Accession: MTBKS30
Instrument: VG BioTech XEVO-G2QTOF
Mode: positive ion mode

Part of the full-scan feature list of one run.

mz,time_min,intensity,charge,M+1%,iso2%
176.089,1.81,2.0e2,-,-,-
166.071,1.81,1.4e2,-,-,-
275.564,1.81,2.5e2,-,-,-
613.164,1.81,2.0e2,-,-,-
364.118,1.81,1.4e2,-,-,-
346.058,1.82,2.3e2,-,-,-
415.212,1.82,1.8e2,-,-,-
275.569,1.82,1.7e2,-,-,-
113.962,1.82,1.7e2,-,-,-
241.154,1.83,2.3e2,-,-,-
348.066,1.83,1.2e2,-,-,-
116.070,1.83,3.0e2,-,-,-
352.138,1.83,1.2e2,-,-,-
130.967,1.84,3.2e2,-,-,-
111.023,1.84,1.3e2,-,-,-
114.969,1.85,1.4e2,-,-,-
318.121,1.85,1.4e2,-,-,-
152.059,1.85,1.3e2,-,-,-
259.075,1.86,1.9e2,-,-,-
171.992,1.86,1.6e2,-,-,-
171.144,1.86,1.1e2,-,-,-
151.034,1.86,1.1e2,-,-,-
308.084,1.86,3.2e2,1,15,-
111.020,1.87,2.9e2,-,-,-
139.002,1.87,2.4e2,-,-,-
278.123,1.87,2.1e2,-,-,-
260.113,1.88,2.1e2,-,-,-
298.569,1.88,1.6e2,-,-,-
98.060,1.88,2.0e2,-,-,-
318.113,1.88,1.3e2,-,-,-
202.954,1.89,3.6e2,-,-,-
316.079,1.89,2.0e2,-,-,-
169.978,1.89,2.0e2,-,-,-
186.959,1.92,2.0e2,-,-,-
159.965,1.92,1.6e2,-,-,-
137.047,1.93,3.1e2,-,-,-
113.963,1.93,1.7e2,-,-,-
355.107,1.93,2.2e2,-,-,-
198.151,1.93,2.1e2,-,-,-
186.075,1.93,2.2e2,-,-,-
153.053,1.93,1.7e2,-,-,-
300.105,1.94,2.1e2,-,-,-
158.000,1.94,1.2e2,-,-,-
138.055,1.94,3.4e2,-,-,-
184.986,1.94,1.5e2,-,-,-
405.101,1.94,1.4e2,-,-,-
128.950,1.94,3.6e2,-,-,-
142.126,1.94,2.1e2,-,-,-
120.082,1.94,1.2e2,-,-,-
300.110,1.95,1.3e2,-,-,-
182.984,1.95,2.9e2,-,-,-
147.069,1.95,1.3e2,-,-,-
110.020,1.95,1.2e2,-,-,-
141.959,1.96,3.6e2,-,-,-
114.053,1.96,1.5e2,-,-,-
467.047,1.96,2.9e2,-,-,-
130.049,1.96,1.4e2,-,-,-
188.090,1.97,3.8e2,-,-,-
128.952,1.97,2.8e2,-,-,-
147.063,1.97,1.9e2,-,-,-
154.993,1.97,1.5e2,-,-,-
116.053,1.97,1.2e2,-,-,-
129.054,1.97,1.8e2,-,-,-
308.093,1.98,2.5e2,-,-,-
157.048,1.98,2.1e2,-,-,-
165.056,1.98,2.0e2,-,-,-
291.084,1.98,3.2e2,-,-,-
138.091,1.98,1.8e2,-,-,-
337.091,1.99,2.9e2,-,-,-
150.055,1.99,1.4e2,-,-,-
148.060,1.99,2.4e2,-,-,-
409.055,1.99,1.8e2,-,-,-
139.001,1.99,1.5e2,-,-,-
498.009,1.99,1.4e2,-,-,-
186.954,2.00,2.4e2,-,-,-
129.016,2.00,1.7e2,-,-,-
147.066,2.00,1.7e2,-,-,-
426.028,2.01,3.2e2,-,-,-
140.106,2.01,2.4e2,-,-,-
175.085,2.01,2.4e2,-,-,-
139.038,2.01,2.2e2,-,-,-
154.989,2.01,2.2e2,-,-,-
147.028,2.01,1.5e2,-,-,-
165.049,2.01,1.3e2,-,-,-
259.070,2.01,1.6e2,-,-,-
169.982,2.01,1.5e2,-,-,-
111.043,2.02,1.2e2,-,-,-
426.019,2.02,3.2e2,-,-,-
120.080,2.02,1.2e2,-,-,-
181.051,2.03,1.4e2,-,-,-
209.092,2.03,1.4e2,-,-,-
467.064,2.03,1.3e2,-,-,-
182.987,2.04,2.0e2,-,-,-
292.054,2.04,1.1e2,-,-,-
305.060,2.05,2.5e2,-,-,-
371.140,2.05,2.3e2,-,-,-
169.978,2.05,2.5e2,-,-,-
129.053,2.05,1.8e2,-,-,-
148.058,2.08,2.6e2,-,-,-
157.050,2.08,1.9e2,-,-,-
182.981,2.08,1.8e2,-,-,-
129.019,2.08,1.7e2,-,-,-
145.048,2.08,1.5e2,-,-,-
371.150,2.08,1.3e2,-,-,-
153.051,2.08,1.1e2,-,-,-
153.040,2.08,1.5e2,-,-,-
210.079,2.09,1.2e2,-,-,-
308.088,2.09,3.6e2,-,-,-
166.086,2.09,2.6e2,-,-,-
298.118,2.09,2.1e2,-,-,-
180.082,2.09,2.0e2,-,-,-
113.964,2.09,1.5e2,-,-,-
343.143,2.09,1.3e2,-,-,-
111.019,2.09,2.4e2,-,-,-
171.994,2.10,1.6e2,-,-,-
272.071,2.10,1.6e2,-,-,-
158.003,2.11,1.3e2,-,-,-
662.188,2.11,1.2e2,-,-,-
180.088,2.11,2.5e2,-,-,-
209.044,2.12,2.2e2,-,-,-
110.019,2.12,1.7e2,-,-,-
130.049,2.12,2.3e2,-,-,-
182.985,2.12,3.2e2,-,-,-
538.115,2.12,1.6e2,-,-,-
129.015,2.12,1.5e2,-,-,-
153.134,2.12,1.2e2,-,-,-
156.965,2.13,1.2e2,-,-,-
300.145,2.13,2.6e2,-,-,-
139.003,2.14,1.2e2,-,-,-
150.072,2.14,3.2e2,-,-,-
230.945,2.14,1.5e2,-,-,-
173.079,2.15,1.2e2,-,-,-
148.063,2.15,1.2e2,-,-,-
307.082,2.15,2.1e2,-,-,-
98.984,2.15,1.4e2,-,-,-
150.575,2.15,1.2e2,-,-,-
111.983,2.16,1.2e2,-,-,-
150.070,2.16,1.6e2,-,-,-
158.006,2.16,1.2e2,-,-,-
112.018,2.16,2.1e2,-,-,-
139.038,2.17,3.3e2,-,-,-
171.990,2.17,2.0e2,-,-,-
95.048,2.17,1.5e2,-,-,-
142.123,2.17,1.3e2,-,-,-
169.976,2.18,3.3e2,-,-,-
129.018,2.18,1.8e2,-,-,-
129.051,2.18,1.7e2,-,-,-
321.091,2.18,2.3e2,-,-,-
186.956,2.18,2.2e2,-,-,-
426.020,2.18,1.6e2,-,-,-
182.986,2.19,3.4e2,-,-,-
111.043,2.19,1.3e2,-,-,-
467.050,2.19,2.0e2,-,-,-
158.001,2.19,1.6e2,-,-,-
186.959,2.19,1.5e2,-,-,-
321.103,2.19,1.4e2,-,-,-
182.962,2.19,1.2e2,-,-,-
147.064,2.19,2.8e2,-,-,-
371.093,2.19,1.9e2,-,-,-
286.126,2.19,1.4e2,-,-,-
226.546,2.20,1.5e2,-,-,-
153.138,2.20,1.4e2,-,-,-
307.086,2.20,1.2e2,-,-,-
157.049,2.20,2.2e2,-,-,-
106.064,2.20,2.1e2,-,-,-
409.051,2.20,1.2e2,-,-,-
199.987,2.21,1.8e2,-,-,-
368.106,2.21,1.4e2,-,-,-
116.071,2.21,1.2e2,-,-,-
411.076,2.22,1.9e2,-,-,-
123.043,2.22,1.3e2,-,-,-
163.039,2.22,3.8e2,-,-,-
138.053,2.22,1.7e2,-,-,-
147.043,2.22,1.3e2,-,-,-
112.018,2.22,1.2e2,-,-,-
169.982,2.22,1.1e2,-,-,-
182.985,2.23,2.2e2,-,-,-
206.046,2.23,1.9e2,-,-,-
113.963,2.23,1.9e2,-,-,-
159.964,2.23,1.2e2,-,-,-
130.052,2.23,1.4e2,-,-,-
158.004,2.26,1.9e2,-,-,-
138.089,2.27,1.6e2,-,-,-
154.991,2.27,1.2e2,-,-,-
202.955,2.28,2.5e2,-,-,-
163.036,2.28,2.3e2,-,-,-
158.070,2.28,3.7e2,-,-,-
107.050,2.28,2.2e2,-,-,-
121.066,2.28,1.4e2,-,-,-
517.145,2.28,1.2e2,-,-,-
542.225,2.30,2.9e2,1,28,-
190.084,2.30,2.1e2,-,-,-
206.047,2.30,1.7e2,-,-,-
130.968,2.31,2.8e2,-,-,-
112.016,2.31,1.5e2,-,-,-
186.955,2.31,2.6e2,-,-,-
127.078,2.31,2.1e2,-,-,-
163.044,2.31,1.2e2,-,-,-
154.990,2.32,2.4e2,-,-,-
220.059,2.32,1.1e2,-,-,-
